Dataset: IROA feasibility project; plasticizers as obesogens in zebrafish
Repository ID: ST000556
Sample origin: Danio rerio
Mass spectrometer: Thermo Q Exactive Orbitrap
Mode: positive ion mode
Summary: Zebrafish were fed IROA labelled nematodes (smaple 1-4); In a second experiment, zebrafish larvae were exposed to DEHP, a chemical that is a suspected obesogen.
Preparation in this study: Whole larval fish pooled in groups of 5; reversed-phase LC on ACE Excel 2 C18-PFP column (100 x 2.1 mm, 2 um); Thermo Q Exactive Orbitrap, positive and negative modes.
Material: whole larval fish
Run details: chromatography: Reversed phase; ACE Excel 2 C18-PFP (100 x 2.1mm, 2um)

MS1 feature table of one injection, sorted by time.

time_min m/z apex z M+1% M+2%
7.77 74.060 1.7e5 - - -
7.78 123.049 9.5e4 - - -
7.78 243.182 1.3e5 - - -
7.79 253.140 4.8e4 - - -
7.80 243.684 4.4e4 - - -
7.82 250.126 6.0e4 - - -
7.82 258.143 1.4e5 - - -
7.82 83.037 5.8e4 - - -
7.82 77.999 5.1e4 - - -
7.83 402.231 5.2e4 1 19 -
7.84 127.075 7.7e4 - - -
7.84 83.517 5.7e4 - - -
7.85 91.524 1.1e5 - - -
7.86 158.097 3.3e5 1 14 -
7.86 83.037 6.3e4 - - -
7.86 129.536 5.9e4 - - -
7.86 432.280 2.2e5 1 22 -
7.86 143.070 1.2e5 - - -
7.86 141.044 1.2e5 - - -
7.86 125.059 9.9e4 - - -
7.86 90.506 6.6e4 - - -
7.86 415.252 4.6e4 - - -
7.86 437.236 5.7e4 - - -
7.86 283.094 4.7e4 - - -
7.87 267.120 2.8e5 1 11 -
7.87 227.128 1.3e5 - - -
7.87 297.130 8.6e4 1 15 -
7.87 169.086 1.9e5 1 11 -
7.87 204.122 1.2e5 1 10 -
7.87 155.154 8.5e4 - - -
7.88 209.078 2.1e5 1 11 -
7.88 232.154 5.6e4 - - -
7.89 98.014 1.0e5 - - -
7.89 201.124 4.5e4 - - -
7.89 281.135 9.9e4 1 14 -
7.89 341.158 8.9e4 1 17 -
7.90 159.557 1.4e5 2 14 -
7.90 171.065 6.7e4 - - -
7.90 223.093 4.9e4 - - -
7.90 221.170 4.5e4 - - -
7.90 197.100 1.0e5 - - -
7.90 183.101 6.2e4 1 21 -
7.90 323.085 5.6e4 - - -
7.91 309.130 7.4e4 1 25 -
7.91 218.984 5.6e4 - - -
7.91 108.536 5.5e4 - - -
7.91 162.008 4.7e4 - - -
7.91 156.042 2.5e5 - - -
7.91 74.060 1.6e5 - - -
7.91 239.125 7.0e4 - - -
7.92 90.521 9.8e4 - - -
7.93 130.509 5.1e4 - - -
7.93 146.151 5.0e4 3 26 -
7.93 90.550 8.6e4 - - -
7.93 83.517 6.8e4 - - -
7.93 90.507 6.3e4 - - -
7.93 102.062 5.7e4 - - -
7.94 194.045 1.2e5 1 9 -
7.94 228.133 7.6e4 - - -
7.95 173.081 8.0e4 1 10 -
7.95 192.029 4.5e4 - - -
7.95 74.060 1.6e5 - - -
7.96 90.548 9.2e4 - - -
7.96 127.075 7.8e4 - - -
7.96 82.022 1.5e5 - - -
7.96 119.013 6.0e4 - - -
7.96 225.109 4.8e4 - - -
7.97 114.073 1.8e5 - - -
7.97 102.060 6.5e4 - - -
7.97 309.130 6.3e4 - - -
7.97 446.258 4.6e4 - - -
7.98 267.120 2.4e5 1 13 -
7.98 337.088 9.6e4 - - -
7.98 90.503 9.0e4 - - -
7.98 154.990 8.3e4 - - -
8.00 476.307 1.4e5 1 24 -
8.00 343.129 4.8e4 - - -
8.00 99.014 1.1e5 - - -
8.03 177.100 1.4e5 1 9 -
8.03 227.128 1.3e5 1 17 -
8.03 200.175 6.8e4 - - -
8.03 167.034 3.5e5 1 9 -
8.03 144.020 2.6e5 - - -
8.03 267.120 2.3e5 1 15 -
8.03 271.115 9.6e4 1 12 -
8.03 128.107 7.6e4 - - -
8.03 132.512 6.5e4 - - -
8.03 155.528 6.3e4 - - -
8.03 141.518 5.4e4 - - -
8.03 262.165 5.4e4 - - -
8.04 74.060 1.7e5 - - -
8.04 115.075 9.2e4 - - -
8.04 153.026 8.5e4 2 15 -
8.04 182.107 8.0e4 2 31 -
8.04 164.533 4.4e4 - - -
8.04 229.146 1.9e5 1 22 -
8.04 89.507 1.8e5 - - -
8.04 197.078 1.2e5 - - -
8.04 157.086 5.6e4 - - -
8.04 212.120 4.3e4 - - -
8.05 239.088 1.1e5 1 12 -
8.05 102.006 6.1e4 - - -
8.05 73.532 5.9e4 - - -
8.05 77.999 5.6e4 - - -
8.07 185.080 6.0e4 - - -
8.07 73.532 5.8e4 - - -
8.07 83.517 5.2e4 - - -
8.08 90.504 8.1e4 - - -
8.09 309.131 8.5e4 1 21 -
8.09 253.140 7.5e4 - - -
8.09 152.947 5.3e4 - - -
8.09 160.097 4.4e4 - - -
8.10 271.115 1.7e5 1 13 -
8.10 269.135 1.1e5 1 14 -
8.11 109.101 6.3e4 - - -
8.11 253.104 4.6e4 - - -
8.11 173.081 9.4e4 1 10 -
8.11 520.332 9.2e4 1 28 -
8.12 76.030 7.0e4 - - -
8.12 147.100 4.4e4 - - -
8.12 199.987 3.0e5 - - -
8.12 127.112 8.4e4 - - -
8.12 166.086 7.8e4 - - -
8.12 111.522 5.8e4 - - -
8.12 329.157 3.2e5 1 17 -
8.12 219.110 3.2e5 - - -
8.12 229.139 2.6e5 - - -
8.12 144.081 2.0e5 - - -
8.12 100.029 1.6e5 - - -
8.12 152.108 1.2e5 - - -
8.12 76.030 1.1e5 - - -
8.12 297.129 1.0e5 1 16 -
8.12 345.130 8.3e4 1 21 -
8.12 171.088 5.9e4 - - -
8.12 75.030 5.3e4 - - -
8.12 341.158 5.1e4 - - -
8.12 163.063 4.8e4 - - -
8.13 181.125 2.9e5 - - -
8.13 111.541 2.0e5 - - -
8.13 179.109 1.9e5 - - -
8.13 281.135 1.5e5 1 15 -
8.13 174.110 1.4e5 - - -
8.13 183.141 1.4e5 - - -
8.13 230.138 1.2e5 - - -
8.13 174.570 8.4e4 - - -
8.13 226.127 7.8e4 - - -
8.13 176.126 7.1e4 - - -
8.13 113.036 6.5e4 - - -
8.13 183.575 4.8e4 - - -
8.13 108.536 9.4e4 - - -
8.13 173.030 7.7e4 - - -
8.13 108.518 5.8e4 - - -
8.13 312.085 4.5e4 - - -
8.14 73.532 5.7e4 - - -
8.14 74.060 1.9e5 - - -
8.14 234.133 5.8e4 - - -
8.15 70.514 4.4e4 - - -
8.16 246.169 1.0e5 - - -
8.16 83.536 8.0e4 - - -
8.16 89.507 1.9e5 - - -
8.16 330.204 7.7e4 1 16 -
8.17 197.081 1.3e5 1 10 -
8.17 283.115 2.0e5 - - -
8.17 299.089 6.7e4 - - -
8.17 83.517 6.4e4 - - -
8.18 73.532 6.6e4 - - -
8.18 256.129 7.9e4 - - -
8.18 102.061 6.6e4 - - -
8.19 309.130 8.3e4 1 15 -
8.20 83.517 6.0e4 - - -
8.20 123.040 5.3e4 - - -
8.20 102.063 5.2e4 - - -
8.20 245.137 5.0e4 - - -
8.21 267.120 2.6e5 1 17 -
8.21 169.086 1.9e5 1 8 -
8.21 227.128 6.5e4 - - -
8.21 262.165 5.5e4 - - -
8.22 564.361 5.3e4 1 24 -
8.22 90.503 8.9e4 - - -
8.22 278.159 5.0e4 - - -
8.23 329.156 1.4e5 1 15 -
8.23 211.094 1.1e5 1 8 -
8.23 102.007 7.0e4 - - -
8.23 341.157 5.3e4 - - -
8.24 269.135 1.8e5 1 15 -
8.25 170.118 2.0e5 1 8 -
8.25 188.128 1.6e5 1 11 -
8.25 91.524 1.1e5 - - -
8.25 210.109 6.3e4 - - -
8.26 73.532 6.7e4 - - -
8.26 234.132 5.7e4 - - -
8.26 172.096 5.6e4 - - -
8.26 242.149 1.3e5 - - -
8.27 313.162 1.1e5 1 20 -
8.27 299.089 8.5e4 1 14 -
8.28 295.114 1.2e5 1 14 -
8.28 90.550 7.8e4 - - -
8.28 168.065 1.2e5 1 9 -
8.29 265.104 1.3e5 1 13 -
8.29 90.506 8.6e4 - - -
8.29 227.128 4.7e4 - - -
8.30 297.130 4.5e4 - - -
8.30 202.144 1.2e5 - - -
8.30 90.548 9.2e4 - - -
8.30 102.061 7.8e4 - - -
8.30 83.037 5.7e4 - - -
8.31 90.507 5.7e4 - - -
8.31 281.100 5.1e4 - - -
8.31 255.943 4.4e4 - - -
8.31 271.151 4.4e4 - - -
8.32 227.091 1.2e5 1 15 -
8.32 83.517 7.5e4 - - -
8.32 169.050 6.6e4 - - -
8.33 334.139 5.7e4 1 21 -
8.33 231.153 9.1e4 - - -
8.33 230.150 6.5e4 - - -
8.34 287.088 9.6e4 - - -
8.34 231.123 6.7e4 - - -
8.35 213.111 4.5e4 - - -
8.35 102.062 6.2e4 - - -
8.35 192.102 6.2e4 - - -
8.36 313.162 1.1e5 1 18 -
8.36 123.049 5.5e4 - - -
8.36 244.128 5.0e4 - - -
8.36 283.151 1.1e5 1 16 -
8.37 137.132 1.4e5 1 13 -
8.37 90.503 8.9e4 - - -
8.37 102.006 7.5e4 - - -
8.38 269.135 1.0e5 1 13 -
8.38 309.130 9.0e4 1 15 -
8.38 209.115 1.5e5 - - -
8.38 151.112 5.5e4 - - -
8.39 90.550 5.5e4 - - -
8.39 91.524 1.2e5 - - -
8.39 283.115 1.2e5 1 17 -
8.39 278.159 5.5e4 - - -
8.40 265.104 1.0e5 1 13 -
8.40 235.094 8.9e4 1 15 -
8.40 299.089 5.3e4 - - -
8.40 94.521 4.9e4 - - -
8.40 290.159 1.4e5 1 15 -
8.40 169.122 6.0e4 - - -
8.40 335.223 5.5e4 2 33 -
8.41 311.088 1.3e5 1 15 -
8.41 295.114 3.9e5 1 15 -
8.41 273.133 6.4e4 1 14 -
8.42 169.086 1.5e5 1 9 -
8.42 73.532 7.3e4 - - -
8.42 283.151 5.3e4 - - -
8.42 187.097 6.0e4 - - -
8.42 208.116 4.6e4 - - -
8.43 273.167 1.6e5 1 14 -
8.43 228.133 1.3e5 - - -
8.43 251.184 1.3e5 1 17 -
8.43 216.133 9.6e4 - - -
8.43 220.116 6.8e4 - - -
8.43 83.037 6.1e4 - - -
8.43 204.122 5.6e4 - - -
8.43 168.109 1.2e5 2 24 -
8.43 90.506 6.7e4 - - -
8.43 111.522 5.8e4 - - -
8.43 181.122 4.8e4 - - -
8.44 287.088 1.3e5 1 12 -
8.44 123.080 1.0e5 - - -
8.44 199.060 9.5e4 - - -
8.44 77.999 4.6e4 - - -
8.45 172.133 5.0e4 - - -
8.45 297.130 4.8e4 - - -
8.45 70.514 4.4e4 - - -
8.46 353.156 6.1e4 1 23 -
8.46 179.109 1.0e5 - - -
8.46 99.014 9.3e4 - - -
8.47 83.517 7.5e4 - - -
8.47 109.101 7.3e4 - - -
8.48 357.235 5.2e4 2 28 -
8.50 229.141 7.5e4 - - -
8.50 244.129 5.2e4 - - -
8.51 148.039 4.8e4 - - -
8.51 217.997 4.7e4 - - -
8.51 116.018 3.8e5 - - -
8.51 150.023 3.6e5 2 17 -
8.51 175.013 3.4e5 2 12 -
8.51 153.018 1.7e5 - - -
8.51 278.159 1.6e5 - - -
8.51 405.081 1.5e5 1 18 -
8.51 141.532 1.3e5 - - -
8.51 385.219 1.1e5 - - -
8.51 318.049 1.1e5 - - -
8.51 136.531 1.0e5 - - -
8.51 121.019 5.4e4 - - -
8.51 70.029 5.3e4 - - -
8.51 157.061 4.7e4 - - -
8.51 527.113 4.4e4 - - -
8.51 147.018 3.5e5 - - -
8.51 305.030 2.2e5 - - -
8.51 505.132 2.0e5 1 24 -
8.51 257.008 1.7e5 1 6 -
8.51 130.024 1.6e5 - - -
8.51 126.505 1.6e5 - - -
8.51 125.023 1.4e5 - - -
8.51 489.170 1.3e5 1 25 -
8.51 228.990 1.3e5 - - -
8.51 190.002 1.3e5 - - -
8.51 135.042 1.2e5 - - -
8.51 459.255 1.2e5 1 25 -
8.51 158.526 1.2e5 - - -
8.51 197.509 1.1e5 2 30 -
8.51 117.500 1.1e5 - - -
8.51 140.010 1.0e5 - - -
8.51 254.045 9.3e4 - - -
8.51 170.034 9.1e4 - - -
8.51 738.225 9.0e4 1 25 -
8.51 207.158 8.8e4 - - -
8.51 278.060 8.6e4 - - -
8.51 129.509 7.5e4 - - -
8.51 107.013 7.1e4 - - -
8.51 201.050 6.4e4 - - -
8.51 276.951 6.3e4 - - -
8.51 331.080 6.0e4 - - -
8.51 108.494 5.5e4 - - -
8.51 114.018 5.4e4 - - -
8.51 329.042 4.8e4 - - -
8.51 511.152 4.4e4 - - -
8.52 313.070 3.1e5 1 12 -
8.52 138.514 2.9e5 - - -
8.52 285.521 1.3e5 - - -
8.52 272.054 8.5e4 - - -
8.52 143.106 7.5e4 - - -
8.52 231.028 7.2e4 - - -
8.52 292.174 6.3e4 - - -
8.52 125.096 5.5e4 - - -
8.52 108.536 5.2e4 - - -
8.52 135.510 4.5e4 - - -
8.52 354.095 4.5e4 - - -
8.52 260.149 4.8e4 - - -
8.52 169.050 4.4e4 - - -
8.52 88.023 3.7e5 - - -
8.53 306.190 2.0e5 1 16 -
8.53 329.157 8.8e4 - - -
8.54 115.075 1.4e5 - - -
8.54 211.095 4.5e4 - - -
8.55 299.090 7.6e4 - - -
8.55 89.507 1.7e5 - - -
8.55 285.130 1.5e5 1 14 -
8.55 363.237 5.1e4 - - -
8.55 253.104 4.5e4 - - -
8.55 379.247 4.5e4 2 44 -
8.56 90.507 6.2e4 - - -
8.57 136.544 2.1e5 - - -
8.57 148.554 6.0e4 - - -
8.57 175.096 3.1e5 1 10 -
8.57 139.075 6.4e4 - - -
8.57 254.069 6.3e4 - - -
8.58 129.091 8.2e4 - - -
8.58 111.080 8.2e4 - - -
8.58 90.550 7.1e4 - - -
8.58 102.062 6.0e4 - - -
8.58 127.539 4.7e4 - - -
8.58 156.042 1.8e5 - - -
8.59 213.112 7.3e4 - - -
8.59 269.135 6.5e4 - - -
8.59 235.094 6.5e4 - - -
8.59 73.532 7.1e4 - - -
8.60 89.507 1.8e5 - - -
8.61 295.114 1.4e5 1 13 -
8.61 313.162 1.8e5 1 18 -
8.61 290.159 5.3e4 - - -
8.61 311.088 4.9e4 - - -
8.63 265.104 5.6e4 - - -
8.65 102.063 5.5e4 - - -
8.66 363.237 6.7e4 - - -
8.66 90.506 6.4e4 - - -
8.66 287.088 9.7e4 - - -
8.66 181.122 5.7e4 - - -
8.66 355.172 5.3e4 1 21 -
8.67 123.080 1.3e5 - - -
8.67 194.080 5.9e4 - - -
8.67 149.045 3.0e5 - - -
8.67 294.191 5.1e4 - - -
8.67 167.055 2.2e5 - - -
8.67 190.071 1.8e5 - - -
8.67 341.157 1.1e5 1 16 -
8.67 144.031 4.6e4 - - -
8.69 349.114 9.6e4 1 23 -
8.70 345.131 6.4e4 - - -
8.70 324.200 5.2e4 1 11 -
8.70 283.115 2.4e5 1 15 -
8.70 89.507 1.9e5 - - -
8.70 278.159 1.0e5 - - -
8.70 102.007 7.5e4 - - -
8.70 299.089 6.8e4 - - -
8.71 271.152 8.0e4 1 17 -
8.71 73.532 6.8e4 - - -
8.71 297.130 5.3e4 - - -
8.71 102.062 7.6e4 - - -
8.72 82.022 1.7e5 - - -
8.72 212.140 9.1e4 - - -
8.72 139.052 2.5e5 - - -
8.73 363.237 1.8e5 1 19 -
8.73 201.096 4.8e4 - - -
